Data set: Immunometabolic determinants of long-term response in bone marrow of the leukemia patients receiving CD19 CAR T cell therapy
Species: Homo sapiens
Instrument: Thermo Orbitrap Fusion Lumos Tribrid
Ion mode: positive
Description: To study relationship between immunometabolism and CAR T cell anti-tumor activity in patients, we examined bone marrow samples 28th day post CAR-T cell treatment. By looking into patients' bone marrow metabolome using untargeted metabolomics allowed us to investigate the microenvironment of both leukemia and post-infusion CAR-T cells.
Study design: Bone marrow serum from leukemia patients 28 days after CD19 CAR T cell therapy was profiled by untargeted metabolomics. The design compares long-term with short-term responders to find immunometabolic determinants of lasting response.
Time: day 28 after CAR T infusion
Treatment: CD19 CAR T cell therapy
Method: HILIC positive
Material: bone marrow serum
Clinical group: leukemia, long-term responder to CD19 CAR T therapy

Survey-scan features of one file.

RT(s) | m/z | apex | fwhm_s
2 | 104.1069 | 1.1e6 | 1
2 | 253.1046 | 1.1e6 | 48
2 | 97.0760 | 7.8e5 | 55
2 | 97.0396 | 7.6e5 | 50
2 | 217.1047 | 7.3e5 | 1
2 | 276.1957 | 6.5e5 | 3
2 | 400.2540 | 5.8e5 | 54
2 | 104.9923 | 5.5e5 | 1
2 | 163.1328 | 4.3e5 | 2
2 | 255.0839 | 4.0e5 | 2
2 | 335.2793 | 4.0e5 | 54
2 | 261.1311 | 3.9e5 | 1
2 | 158.9640 | 3.7e5 | 1
2 | 125.0709 | 3.5e5 | 54
2 | 554.9047 | 3.5e5 | 1
2 | 328.2666 | 3.4e5 | 1
2 | 118.0862 | 3.4e5 | 48
2 | 267.0836 | 3.3e5 | 54
2 | 109.0761 | 3.0e5 | 1
2 | 228.2323 | 2.6e5 | 3
2 | 346.2770 | 2.6e5 | 4
2 | 438.3787 | 2.6e5 | 54
2 | 87.0440 | 2.5e5 | 23
2 | 394.3525 | 2.4e5 | 36
2 | 403.1362 | 2.4e5 | 49
2 | 313.2356 | 2.4e5 | 1
2 | 80.0494 | 2.2e5 | 54
2 | 211.1692 | 2.0e5 | 13
2 | 424.3634 | 2.0e5 | 54
2 | 482.4048 | 1.9e5 | 54
2 | 506.2743 | 1.9e5 | 54
2 | 240.9671 | 1.9e5 | 3
2 | 89.0597 | 1.8e5 | 8
2 | 419.3158 | 1.7e5 | 1
2 | 116.0706 | 1.7e5 | 20
2 | 158.1539 | 1.7e5 | 13
2 | 116.1069 | 1.7e5 | 6
3 | 114.0913 | 1.9e6 | 10
3 | 285.0945 | 1.8e6 | 10
3 | 294.1338 | 1.7e6 | 60
